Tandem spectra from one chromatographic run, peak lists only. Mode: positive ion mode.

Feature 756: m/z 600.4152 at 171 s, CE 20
[121.104]=202|[145.100]=366|[151.077]=193|[159.120]=207|[165.088]=430|[171.115]=516|[195.117]=259|[221.151]=1000|[223.150]=230|[247.163]=208

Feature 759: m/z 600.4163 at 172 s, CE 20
[105.071]=311|[119.086]=206|[131.087]=273|[145.100]=409|[165.091]=435|[171.115]=202|[197.132]=198|[221.153]=1000|[520.356]=202|[583.409]=214

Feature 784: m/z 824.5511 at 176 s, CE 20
[133.101]=485|[173.136]=318|[184.076]=655|[307.167]=355|[333.239]=559|[335.252]=1000|[336.256]=416|[569.431]=495|[611.463]=625|[612.487]=302

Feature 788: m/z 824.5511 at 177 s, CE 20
[159.114]=229|[259.203]=311|[333.240]=365|[334.242]=218|[335.256]=1000|[337.247]=207|[569.421]=250|[593.465]=227|[611.463]=741|[612.481]=242

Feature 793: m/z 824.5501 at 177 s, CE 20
[135.116]=273|[147.117]=179|[184.073]=165|[259.205]=395|[333.241]=378|[335.254]=1000|[336.263]=219|[337.270]=183|[611.463]=640|[612.465]=571

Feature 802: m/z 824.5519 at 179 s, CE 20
[133.096]=310|[333.239]=502|[335.227]=447|[335.254]=1000|[336.259]=315|[530.382]=284|[551.388]=285|[611.459]=577|[612.462]=603|[747.401]=259

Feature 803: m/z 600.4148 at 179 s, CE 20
[105.068]=744|[119.086]=713|[133.102]=1000|[145.099]=885|[167.104]=735|[173.133]=760|[195.119]=704|[197.135]=977|[221.155]=823|[270.196]=779

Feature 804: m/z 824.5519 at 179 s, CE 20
[132.084]=393|[149.135]=322|[175.138]=321|[184.076]=374|[259.201]=530|[333.242]=343|[335.257]=1000|[335.288]=291|[611.470]=903|[806.490]=383

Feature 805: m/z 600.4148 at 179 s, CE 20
[119.083]=659|[133.100]=533|[145.096]=912|[171.114]=485|[175.148]=556|[181.096]=593|[203.138]=760|[209.138]=1000|[221.152]=667|[237.165]=516

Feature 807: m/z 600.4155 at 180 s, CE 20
[107.082]=570|[121.101]=440|[133.103]=408|[143.084]=490|[145.104]=448|[159.122]=1000|[161.097]=489|[171.119]=397|[185.130]=517|[199.150]=392

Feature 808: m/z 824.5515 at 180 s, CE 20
[107.086]=212|[121.103]=178|[135.116]=234|[175.105]=168|[184.072]=547|[259.192]=191|[333.240]=240|[335.251]=1000|[611.466]=598|[612.479]=234

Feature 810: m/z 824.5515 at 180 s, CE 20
[105.072]=308|[131.086]=240|[184.069]=1000|[184.080]=224|[335.263]=310|[351.243]=296|[529.384]=397|[569.412]=238|[584.443]=221|[611.450]=440

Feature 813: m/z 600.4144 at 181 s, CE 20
[119.088]=714|[121.101]=1000|[123.068]=792|[133.101]=940|[145.103]=776|[157.100]=726|[160.080]=577|[171.118]=819|[209.129]=563|[455.274]=546

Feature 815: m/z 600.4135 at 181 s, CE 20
[105.067]=593|[107.083]=782|[119.084]=1000|[145.099]=800|[157.098]=807|[159.115]=799|[171.114]=975|[173.130]=708|[187.152]=541|[195.112]=599

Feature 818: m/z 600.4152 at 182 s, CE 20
[121.101]=590|[133.098]=601|[145.099]=528|[159.116]=1000|[171.116]=498|[185.129]=433|[197.132]=515|[199.141]=649|[203.140]=460|[221.155]=722

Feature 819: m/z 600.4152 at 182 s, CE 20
[107.084]=578|[119.087]=707|[133.102]=656|[145.101]=1000|[157.100]=898|[159.118]=687|[171.115]=863|[173.130]=625|[197.130]=605|[221.156]=845

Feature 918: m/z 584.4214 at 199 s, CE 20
[121.103]=556|[145.104]=598|[147.079]=1000|[157.101]=497|[174.072]=486|[210.144]=483|[223.139]=543|[234.136]=660|[352.244]=437|[504.351]=431

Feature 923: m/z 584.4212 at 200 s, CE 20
[105.071]=641|[107.090]=416|[119.085]=1000|[145.100]=653|[157.102]=812|[163.107]=424|[197.135]=532|[199.147]=468|[221.152]=474|[287.196]=622

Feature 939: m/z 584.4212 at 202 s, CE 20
[119.086]=800|[133.097]=609|[145.101]=1000|[147.116]=557|[157.099]=866|[159.111]=467|[171.115]=528|[197.135]=388|[211.147]=377|[222.145]=365

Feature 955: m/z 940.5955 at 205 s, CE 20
[321.241]=425|[335.258]=672|[556.196]=281|[599.456]=1000|[599.487]=431|[600.469]=299|[600.495]=445|[629.220]=505|[630.212]=268|[631.226]=405

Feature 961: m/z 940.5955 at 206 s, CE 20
[199.141]=320|[321.240]=337|[335.257]=390|[418.309]=302|[489.337]=514|[599.487]=1000|[629.208]=379|[629.233]=548|[630.198]=354|[630.241]=382

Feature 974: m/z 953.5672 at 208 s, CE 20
[556.194]=480|[557.200]=201|[557.221]=53|[558.195]=112|[569.199]=84|[629.227]=1000|[630.230]=494|[631.199]=75|[631.232]=283|[953.565]=390

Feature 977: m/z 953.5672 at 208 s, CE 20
[497.186]=50|[556.195]=498|[557.175]=67|[557.201]=131|[558.202]=68|[570.197]=39|[629.222]=1000|[630.222]=584|[631.225]=326|[953.555]=405

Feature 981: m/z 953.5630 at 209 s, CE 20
[335.257]=67|[556.195]=589|[557.193]=301|[557.215]=110|[558.193]=116|[629.223]=1000|[630.223]=774|[631.218]=202|[675.257]=73|[953.573]=395

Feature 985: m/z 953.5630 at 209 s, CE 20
[335.255]=1000|[556.193]=273|[557.202]=212|[595.472]=295|[613.485]=963|[614.483]=312|[629.222]=873|[630.227]=492|[631.223]=232|[953.565]=342

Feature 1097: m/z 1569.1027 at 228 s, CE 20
[335.258]=434|[336.260]=125|[595.471]=161|[596.475]=109|[613.482]=1000|[614.485]=595|[615.488]=133|[792.560]=637|[793.567]=424|[794.572]=135

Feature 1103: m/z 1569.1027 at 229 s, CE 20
[335.256]=398|[336.259]=107|[337.271]=124|[595.469]=156|[613.481]=1000|[614.486]=604|[615.490]=154|[792.562]=680|[793.568]=573|[794.569]=145

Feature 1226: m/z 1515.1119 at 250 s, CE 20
[184.073]=442|[390.541]=35|[756.560]=47|[758.567]=1000|[759.573]=252|[760.596]=56|[761.510]=42|[772.605]=39|[941.632]=31|[1515.134]=588

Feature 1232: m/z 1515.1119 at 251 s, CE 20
[184.073]=333|[756.534]=25|[758.571]=1000|[759.574]=278|[760.577]=65|[772.570]=46|[772.603]=26|[1515.106]=538

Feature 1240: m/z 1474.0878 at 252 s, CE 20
[184.073]=159|[756.547]=32|[758.567]=1000|[759.573]=418|[760.575]=56|[1474.091]=107

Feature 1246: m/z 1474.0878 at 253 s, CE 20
[184.073]=154|[758.566]=1000|[759.570]=380|[760.565]=39|[1474.085]=108

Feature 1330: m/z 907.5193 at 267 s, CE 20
[569.202]=1000|[570.206]=535|[571.205]=224|[597.198]=315|[598.201]=149|[628.214]=157|[629.223]=755|[630.224]=398|[631.224]=192|[907.519]=304

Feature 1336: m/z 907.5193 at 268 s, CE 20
[569.203]=1000|[570.206]=494|[571.204]=226|[597.198]=316|[598.201]=178|[628.216]=183|[629.224]=776|[630.226]=423|[631.225]=180|[907.523]=293

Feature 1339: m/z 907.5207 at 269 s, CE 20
[569.202]=1000|[570.204]=508|[571.204]=218|[597.196]=314|[598.200]=173|[628.216]=172|[629.223]=800|[630.225]=427|[631.225]=180|[907.521]=273

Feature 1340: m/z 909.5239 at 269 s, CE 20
[569.203]=1000|[570.206]=997|[571.205]=557|[597.198]=311|[598.202]=316|[599.197]=199|[629.223]=774|[630.225]=848|[631.224]=477|[909.526]=286

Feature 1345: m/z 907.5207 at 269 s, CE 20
[569.203]=1000|[570.206]=493|[571.205]=226|[597.199]=302|[598.201]=166|[628.216]=187|[629.224]=792|[630.227]=419|[631.226]=188|[907.521]=308

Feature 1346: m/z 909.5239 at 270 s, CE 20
[569.203]=958|[570.205]=1000|[571.204]=586|[597.197]=284|[598.201]=340|[599.197]=189|[629.222]=753|[630.226]=849|[631.224]=461|[909.526]=256

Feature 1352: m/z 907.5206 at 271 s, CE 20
[569.203]=1000|[570.206]=499|[571.204]=231|[597.199]=331|[598.199]=176|[628.216]=210|[629.222]=811|[630.224]=448|[631.225]=187|[907.521]=281

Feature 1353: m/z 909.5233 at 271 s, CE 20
[569.204]=998|[570.206]=1000|[571.205]=535|[597.198]=276|[598.200]=338|[599.200]=181|[629.223]=712|[630.226]=812|[631.225]=459|[909.521]=296

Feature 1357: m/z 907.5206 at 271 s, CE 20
[569.203]=1000|[570.205]=493|[571.204]=242|[597.197]=327|[598.201]=196|[628.216]=203|[629.224]=814|[630.226]=470|[631.224]=200|[907.524]=323

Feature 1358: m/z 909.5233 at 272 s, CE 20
[569.203]=1000|[570.207]=936|[571.204]=582|[597.200]=297|[598.201]=324|[599.202]=171|[629.224]=782|[630.226]=865|[631.227]=490|[909.525]=275

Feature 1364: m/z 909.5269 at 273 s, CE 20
[569.201]=836|[570.204]=1000|[571.203]=581|[597.198]=277|[598.198]=362|[599.196]=194|[629.223]=686|[630.224]=797|[631.224]=483|[909.528]=252

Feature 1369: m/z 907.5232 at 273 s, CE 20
[569.203]=1000|[570.204]=573|[571.204]=238|[597.198]=359|[598.200]=178|[628.217]=256|[629.223]=906|[630.227]=487|[631.224]=187|[907.522]=352

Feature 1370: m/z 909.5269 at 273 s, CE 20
[569.203]=737|[570.206]=1000|[571.206]=489|[597.200]=271|[598.200]=248|[599.198]=152|[629.221]=688|[630.227]=806|[631.224]=428|[909.525]=280

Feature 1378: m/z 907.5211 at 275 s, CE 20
[569.204]=1000|[570.203]=526|[571.204]=159|[597.204]=275|[598.210]=156|[628.219]=213|[629.222]=886|[630.227]=468|[631.224]=188|[907.528]=219

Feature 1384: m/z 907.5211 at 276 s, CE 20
[569.201]=1000|[570.205]=397|[571.206]=274|[597.207]=200|[628.227]=227|[629.220]=795|[630.207]=273|[630.234]=247|[631.227]=219|[907.518]=199

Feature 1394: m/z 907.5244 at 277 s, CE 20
[569.207]=1000|[570.208]=385|[571.207]=149|[597.201]=318|[628.228]=220|[629.206]=374|[629.231]=631|[630.229]=453|[631.228]=362|[907.521]=204

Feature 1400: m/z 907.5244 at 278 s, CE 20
[569.209]=1000|[570.215]=409|[571.194]=321|[597.205]=222|[598.209]=144|[627.244]=139|[629.226]=857|[630.217]=544|[631.222]=232|[907.521]=266

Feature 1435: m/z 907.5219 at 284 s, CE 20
[541.202]=125|[542.203]=129|[569.205]=878|[570.203]=536|[571.203]=182|[613.222]=130|[628.214]=471|[629.225]=1000|[630.225]=450|[631.233]=221

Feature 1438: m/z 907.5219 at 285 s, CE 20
[569.202]=1000|[570.195]=236|[570.224]=169|[571.205]=176|[596.191]=109|[628.213]=546|[629.222]=1000|[630.194]=246|[630.239]=351|[907.526]=125

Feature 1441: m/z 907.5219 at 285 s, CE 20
[569.206]=1000|[570.204]=547|[571.206]=134|[613.234]=137|[628.217]=737|[629.205]=508|[629.230]=833|[630.224]=698|[631.213]=247|[907.519]=283

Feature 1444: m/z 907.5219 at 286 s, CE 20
[569.191]=1000|[569.217]=568|[570.209]=613|[601.225]=200|[613.231]=231|[628.211]=688|[629.219]=988|[629.246]=406|[630.228]=733|[631.234]=298

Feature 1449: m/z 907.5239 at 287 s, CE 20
[190.777]=118|[541.206]=288|[569.206]=908|[570.196]=403|[571.197]=118|[628.220]=604|[629.220]=1000|[630.198]=272|[630.223]=385|[631.229]=234

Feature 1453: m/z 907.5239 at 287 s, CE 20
[541.224]=153|[569.169]=125|[569.202]=466|[570.199]=317|[613.236]=127|[628.215]=318|[629.221]=1000|[630.229]=799|[631.225]=148|[907.524]=306

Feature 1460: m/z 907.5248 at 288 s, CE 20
[569.191]=313|[569.222]=307|[570.220]=454|[571.209]=183|[628.223]=276|[629.195]=251|[629.224]=1000|[630.225]=612|[631.222]=265|[907.519]=303

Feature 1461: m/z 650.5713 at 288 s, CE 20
[130.125]=253|[197.243]=1000|[229.156]=240|[480.409]=413

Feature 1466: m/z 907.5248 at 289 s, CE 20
[569.197]=1000|[570.213]=650|[571.207]=209|[597.187]=216|[628.220]=348|[629.210]=978|[629.263]=177|[630.222]=742|[631.213]=295|[907.520]=395

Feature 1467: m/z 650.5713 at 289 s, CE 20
[109.101]=559|[125.982]=1000|[449.097]=712|[512.295]=305

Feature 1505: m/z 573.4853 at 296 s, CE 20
[105.072]=727|[107.087]=409|[121.103]=924|[123.114]=439|[129.070]=379|[131.085]=446|[163.150]=682|[191.176]=848|[215.183]=1000|[555.465]=349

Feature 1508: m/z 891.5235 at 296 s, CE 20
[555.223]=1000|[556.224]=503|[557.224]=186|[583.217]=257|[584.212]=73|[614.237]=707|[615.244]=966|[616.245]=502|[617.233]=81|[891.525]=500

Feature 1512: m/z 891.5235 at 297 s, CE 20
[555.224]=1000|[556.223]=672|[557.222]=224|[583.223]=249|[614.237]=927|[615.227]=839|[615.256]=600|[616.242]=560|[617.242]=234|[891.524]=595

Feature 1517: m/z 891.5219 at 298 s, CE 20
[555.222]=775|[556.223]=541|[557.230]=137|[584.210]=112|[614.234]=706|[615.239]=1000|[616.243]=520|[617.228]=105|[617.257]=148|[891.518]=439

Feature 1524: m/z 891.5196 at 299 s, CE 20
[555.209]=249|[555.233]=427|[556.212]=166|[556.233]=155|[583.218]=156|[614.206]=171|[614.234]=561|[615.246]=1000|[616.250]=275|[891.525]=323

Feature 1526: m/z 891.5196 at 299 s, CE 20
[481.192]=110|[555.228]=732|[556.209]=261|[556.237]=245|[557.226]=189|[583.219]=203|[614.240]=925|[615.245]=1000|[616.240]=594|[617.244]=132

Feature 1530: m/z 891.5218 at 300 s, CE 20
[555.222]=946|[556.229]=278|[557.234]=97|[583.215]=94|[584.228]=84|[614.238]=634|[615.242]=1000|[616.221]=160|[616.246]=432|[891.529]=379

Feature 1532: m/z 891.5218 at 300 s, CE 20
[481.180]=109|[555.128]=109|[555.222]=838|[556.226]=320|[557.209]=167|[614.227]=922|[615.244]=1000|[616.247]=504|[617.228]=177|[891.516]=298

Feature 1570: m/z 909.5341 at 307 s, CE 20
[553.204]=206|[554.218]=189|[570.216]=100|[572.206]=92|[613.218]=1000|[614.231]=492|[615.226]=175|[630.235]=185|[631.232]=221|[632.223]=84

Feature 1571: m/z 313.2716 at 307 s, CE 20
[121.101]=1000|[161.079]=778|[223.795]=500|[288.754]=639

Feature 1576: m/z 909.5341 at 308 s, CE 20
[553.211]=134|[570.193]=127|[571.224]=129|[613.228]=1000|[614.202]=121|[614.236]=432|[630.230]=690|[631.232]=335|[632.234]=135|[909.527]=296

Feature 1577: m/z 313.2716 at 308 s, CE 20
[188.167]=1000

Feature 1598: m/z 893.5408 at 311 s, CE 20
[555.224]=943|[556.226]=523|[557.223]=244|[583.221]=225|[584.225]=121|[614.237]=533|[615.244]=1000|[616.244]=520|[617.245]=194|[893.541]=444

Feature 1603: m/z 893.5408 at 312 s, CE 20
[555.223]=1000|[556.228]=521|[557.225]=262|[583.219]=217|[584.220]=139|[614.237]=442|[615.244]=863|[616.245]=483|[617.247]=187|[893.541]=376

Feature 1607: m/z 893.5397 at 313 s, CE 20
[555.222]=1000|[556.226]=519|[557.225]=249|[583.218]=258|[584.221]=143|[614.236]=357|[615.243]=895|[616.245]=484|[617.243]=202|[893.539]=386

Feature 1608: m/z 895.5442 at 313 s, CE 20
[555.224]=790|[556.226]=1000|[557.225]=568|[583.216]=197|[584.220]=249|[614.236]=248|[615.242]=808|[616.243]=942|[617.245]=502|[895.544]=360

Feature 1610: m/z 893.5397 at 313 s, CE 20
[555.222]=1000|[556.226]=500|[557.225]=232|[583.217]=244|[584.221]=131|[614.235]=354|[615.243]=883|[616.244]=456|[617.245]=197|[893.540]=414

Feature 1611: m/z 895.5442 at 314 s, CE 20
[555.222]=791|[556.226]=1000|[557.224]=554|[583.219]=194|[584.220]=271|[614.236]=235|[615.242]=798|[616.244]=892|[617.245]=509|[895.545]=362

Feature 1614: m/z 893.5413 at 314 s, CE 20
[555.223]=1000|[556.226]=503|[557.226]=232|[583.218]=262|[584.222]=132|[614.237]=381|[615.243]=901|[616.244]=496|[617.245]=197|[893.541]=394

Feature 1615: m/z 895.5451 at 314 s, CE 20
[555.223]=779|[556.225]=1000|[557.224]=559|[583.218]=204|[584.219]=266|[614.235]=227|[615.243]=781|[616.244]=916|[617.244]=460|[895.543]=357

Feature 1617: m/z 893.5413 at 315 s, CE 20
[555.222]=1000|[556.226]=509|[557.224]=216|[583.218]=250|[584.220]=136|[614.236]=411|[615.242]=913|[616.244]=503|[617.245]=204|[893.540]=414

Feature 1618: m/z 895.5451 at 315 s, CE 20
[555.222]=780|[556.225]=997|[557.223]=562|[583.218]=207|[584.219]=268|[614.235]=238|[615.242]=766|[616.244]=1000|[617.244]=513|[895.544]=354

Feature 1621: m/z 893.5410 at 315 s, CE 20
[555.222]=1000|[556.224]=519|[557.224]=231|[583.217]=254|[584.220]=135|[614.236]=441|[615.243]=941|[616.243]=490|[617.244]=195|[893.541]=419

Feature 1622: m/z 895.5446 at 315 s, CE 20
[555.222]=781|[556.225]=965|[557.223]=590|[583.216]=196|[584.219]=260|[614.236]=235|[615.240]=874|[616.244]=1000|[617.243]=514|[895.542]=385

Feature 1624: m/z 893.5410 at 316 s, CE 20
[555.223]=1000|[556.225]=506|[557.225]=229|[583.219]=255|[584.221]=142|[614.237]=457|[615.243]=929|[616.244]=513|[617.244]=204|[893.540]=419

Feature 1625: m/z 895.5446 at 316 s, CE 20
[555.224]=752|[556.226]=964|[557.225]=534|[583.218]=172|[584.219]=258|[614.238]=248|[615.243]=812|[616.245]=1000|[617.246]=486|[895.545]=351

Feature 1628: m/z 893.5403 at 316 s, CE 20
[555.222]=1000|[556.225]=514|[557.224]=237|[583.217]=260|[584.220]=136|[614.236]=474|[615.242]=985|[616.244]=519|[617.245]=200|[893.541]=467

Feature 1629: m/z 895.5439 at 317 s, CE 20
[555.223]=792|[556.226]=991|[557.223]=544|[583.216]=207|[584.219]=254|[614.235]=250|[615.242]=859|[616.244]=1000|[617.245]=515|[895.543]=362

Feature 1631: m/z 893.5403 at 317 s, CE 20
[555.222]=1000|[556.225]=510|[557.225]=238|[583.218]=256|[584.219]=143|[614.235]=492|[615.242]=990|[616.244]=514|[617.244]=209|[893.539]=449

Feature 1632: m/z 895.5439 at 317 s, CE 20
[555.223]=782|[556.225]=1000|[557.224]=542|[583.217]=215|[584.218]=266|[614.236]=235|[615.241]=787|[616.244]=983|[617.244]=478|[895.543]=357

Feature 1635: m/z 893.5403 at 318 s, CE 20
[555.223]=981|[556.226]=472|[557.225]=219|[583.218]=237|[584.220]=132|[614.236]=475|[615.242]=1000|[616.244]=519|[617.243]=208|[893.541]=460

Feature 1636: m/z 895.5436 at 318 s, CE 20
[555.223]=764|[556.225]=1000|[557.223]=541|[583.217]=213|[584.221]=241|[614.236]=247|[615.240]=847|[616.243]=993|[617.245]=507|[895.544]=379

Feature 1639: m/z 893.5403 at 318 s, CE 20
[555.223]=1000|[556.226]=501|[557.223]=230|[583.217]=267|[584.220]=147|[614.236]=514|[615.242]=970|[616.243]=498|[617.242]=213|[893.540]=445

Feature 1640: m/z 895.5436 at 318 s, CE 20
[555.223]=743|[556.225]=987|[557.226]=510|[583.219]=192|[584.220]=247|[614.236]=252|[615.242]=826|[616.244]=1000|[617.243]=500|[895.544]=370

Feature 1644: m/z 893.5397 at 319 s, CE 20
[555.222]=992|[556.226]=510|[557.224]=233|[583.218]=282|[584.220]=147|[614.236]=565|[615.242]=1000|[616.244]=525|[617.244]=215|[893.541]=450

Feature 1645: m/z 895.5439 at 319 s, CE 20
[555.221]=784|[556.224]=916|[557.224]=539|[583.217]=180|[584.220]=249|[614.236]=227|[615.241]=804|[616.243]=1000|[617.244]=514|[895.547]=393

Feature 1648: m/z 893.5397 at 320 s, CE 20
[555.223]=974|[556.227]=501|[557.225]=229|[583.219]=243|[584.221]=125|[614.237]=525|[615.242]=1000|[616.245]=536|[617.244]=226|[893.541]=446

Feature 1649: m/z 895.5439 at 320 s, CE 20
[555.223]=731|[556.226]=989|[557.225]=529|[583.216]=182|[584.220]=237|[614.236]=272|[615.242]=844|[616.244]=1000|[617.245]=497|[895.539]=398

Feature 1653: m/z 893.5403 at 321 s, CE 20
[555.223]=892|[556.225]=495|[557.225]=213|[583.218]=246|[584.219]=150|[614.237]=549|[615.242]=1000|[616.245]=538|[617.243]=195|[893.541]=413

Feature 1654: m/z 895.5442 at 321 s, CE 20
[555.223]=683|[556.226]=866|[557.224]=477|[558.226]=173|[584.219]=209|[614.235]=189|[615.242]=793|[616.243]=1000|[617.242]=478|[895.543]=371

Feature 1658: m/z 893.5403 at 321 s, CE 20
[555.222]=908|[556.227]=490|[557.221]=197|[583.219]=253|[584.215]=93|[614.234]=515|[615.242]=1000|[616.243]=554|[617.247]=209|[893.541]=490

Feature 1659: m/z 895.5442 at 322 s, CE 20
[555.224]=720|[556.225]=1000|[557.224]=530|[558.231]=176|[584.213]=238|[614.234]=168|[615.241]=799|[616.245]=932|[617.244]=453|[895.539]=447

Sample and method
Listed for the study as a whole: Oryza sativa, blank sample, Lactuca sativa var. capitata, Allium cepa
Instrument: Waters Xevo G2 Q-Tof
Sample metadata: tissue: pericarp; organism: Cucumis sativus
Data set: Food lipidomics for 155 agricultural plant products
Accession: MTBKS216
